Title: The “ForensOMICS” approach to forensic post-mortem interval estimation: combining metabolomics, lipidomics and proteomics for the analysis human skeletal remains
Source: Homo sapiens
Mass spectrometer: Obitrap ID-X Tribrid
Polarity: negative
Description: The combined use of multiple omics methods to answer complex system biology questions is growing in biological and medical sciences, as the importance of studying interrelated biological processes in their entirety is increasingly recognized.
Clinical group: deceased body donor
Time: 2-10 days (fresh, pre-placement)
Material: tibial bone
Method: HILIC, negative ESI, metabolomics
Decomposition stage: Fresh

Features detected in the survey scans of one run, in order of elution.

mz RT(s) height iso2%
518.224 101 9.9e4 -
513.266 101 9.7e4 -
529.262 101 9.2e4 -
557.292 101 9.1e4 -
608.304 101 9.0e4 -
465.245 101 8.6e4 -
640.328 101 8.6e4 -
596.304 101 8.6e4 -
598.319 101 8.6e4 -
624.334 101 8.4e4 -
639.310 101 8.3e4 -
653.326 101 8.2e4 -
415.181 101 7.9e4 -
495.219 101 7.7e4 -
512.233 101 7.5e4 -
652.330 101 7.5e4 -
458.224 101 7.5e4 -
537.266 101 7.5e4 -
586.320 101 7.4e4 -
600.298 101 7.0e4 -
366.176 101 7.0e4 -
471.257 101 7.0e4 -
429.197 101 7.0e4 -
388.182 101 7.0e4 -
674.312 101 6.6e4 -
571.308 101 6.5e4 -
456.971 101 6.3e4 -
642.345 101 6.3e4 -
655.342 101 6.1e4 -
391.210 101 6.1e4 -
417.196 101 6.0e4 -
567.276 101 5.7e4 -
484.221 101 5.2e4 -
634.317 101 5.1e4 -
363.165 101 4.6e4 -
468.226 101 4.5e4 -
354.213 101 4.5e4 -
398.203 102 2.2e5 -
418.972 102 2.2e5 -
512.958 102 2.0e5 -
